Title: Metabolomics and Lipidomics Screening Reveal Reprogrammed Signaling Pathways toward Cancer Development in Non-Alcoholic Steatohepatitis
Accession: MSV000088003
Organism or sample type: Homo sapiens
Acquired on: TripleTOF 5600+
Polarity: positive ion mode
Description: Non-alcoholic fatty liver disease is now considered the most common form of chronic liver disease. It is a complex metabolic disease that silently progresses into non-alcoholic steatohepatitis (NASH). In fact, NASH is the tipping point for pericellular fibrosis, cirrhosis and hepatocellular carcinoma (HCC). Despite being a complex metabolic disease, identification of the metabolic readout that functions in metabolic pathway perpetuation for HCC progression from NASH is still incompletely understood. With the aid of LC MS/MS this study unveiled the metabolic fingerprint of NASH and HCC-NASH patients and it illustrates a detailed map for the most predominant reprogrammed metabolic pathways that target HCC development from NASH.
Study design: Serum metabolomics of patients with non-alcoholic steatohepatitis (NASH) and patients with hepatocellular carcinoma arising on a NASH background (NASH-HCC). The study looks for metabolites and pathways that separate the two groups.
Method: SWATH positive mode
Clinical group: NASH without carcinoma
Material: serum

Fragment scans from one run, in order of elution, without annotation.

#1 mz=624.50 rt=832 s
299.1378:1000
300.1424:244
301.1187:152
355.0672:354
383.3329:236
401.3415:145
426.3019:121
427.1447:343
428.1482:128
428.3149:446
429.1636:269
429.3194:152
446.3249:168
610.1821:439
611.1838:323
612.1775:199
613.1861:129
620.3229:131

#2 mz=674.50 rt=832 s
373.0824:110
421.1184:72
465.1060:72
466.1158:147
467.1189:254
468.1200:80
651.3462:395
652.3525:216
653.3400:125
655.2414:92
657.2458:84
658.2916:112
660.3073:216
661.3184:98
665.3324:149
670.3862:92
671.2103:1000
672.2151:560

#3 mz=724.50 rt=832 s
648.9230:650
700.4123:1000
701.3776:737
703.3625:632
706.4076:610
706.8669:655
708.4189:833
709.3539:592
709.4147:592
710.3854:636
711.3575:835
711.4146:877
714.1915:610
715.3431:770
717.3421:792
718.3602:614
719.2074:594
721.3438:996

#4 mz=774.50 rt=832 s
120.0824:414
129.1022:427
159.0921:406
751.2491:345
754.8742:325
758.2058:470
758.5647:501
759.3459:404
760.2238:449
761.2374:425
761.4952:304
762.4318:328
762.8913:473
763.3920:549
765.3737:1000
766.3808:396
767.3523:441
769.4300:384

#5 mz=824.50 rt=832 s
70.0651:480
86.0951:578
120.0793:931
129.1003:784
159.0908:650
719.8784:477
801.4072:489
802.9615:517
803.2852:616
804.4775:490
806.3997:542
806.5980:530
806.8694:580
809.3854:1000
810.3833:594
811.4575:708
815.4343:607
815.5876:529

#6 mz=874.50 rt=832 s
120.0794:697
129.1013:529
159.0902:559
416.2095:518
853.0041:640
853.1578:568
853.3975:1000
854.1533:561
854.2587:421
854.3954:460
854.6361:510
854.9340:391
855.4523:431
857.5821:411
857.9109:482
859.4643:514
860.9312:382
864.2247:544

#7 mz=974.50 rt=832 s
416.2136:1000
417.2252:296
702.3563:407
958.9916:329
966.9366:412
967.5224:349
967.6071:300
970.0228:300
970.4337:444
970.6218:469
971.1683:369
971.4132:363
971.6266:338
971.8394:463
971.9752:545
972.0723:693
972.2023:512
972.9514:338

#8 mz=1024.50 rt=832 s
1003.8770:437
1004.9995:457
1005.1780:766
1005.3245:756
1005.4576:747
1005.8611:448
1006.2713:561
1006.6428:1000
1006.8105:645
1007.0334:448
1007.6284:674
1008.1221:524
1008.2896:560
1009.5033:486
1009.6510:599
1011.4579:488
1013.5293:450
1022.9257:538

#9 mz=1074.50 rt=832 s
288.1576:381
366.1378:371
416.2137:1000
657.2423:345
702.3391:387
1050.5597:365
1055.0592:391
1065.5784:338

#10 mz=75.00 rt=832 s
50.0173:26
51.0237:26
53.0008:112
53.0386:67
53.9993:27
56.0475:42
59.0475:1000
60.0520:14
61.0290:67
67.0534:20
69.0430:107
70.0623:15
72.0774:21
73.0627:10

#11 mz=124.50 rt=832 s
55.0524:126
57.0580:275
58.0639:868
59.0484:732
59.0704:104
65.0377:388
70.0635:126
72.0805:233
73.0648:161
77.0372:166
79.0531:134
93.0403:108
109.0098:98
114.0879:111
118.0844:1000
120.0802:105
121.0275:352
122.0996:208

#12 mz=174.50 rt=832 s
73.0630:101
77.0360:91
84.9599:122
93.0636:114
102.0900:137
105.0681:112
107.0530:104
112.8964:92
130.0578:98
133.0626:107
134.0605:107
135.0444:168
149.0232:240
156.0820:105
158.1540:1000
159.1578:113
163.0402:96
170.0958:140
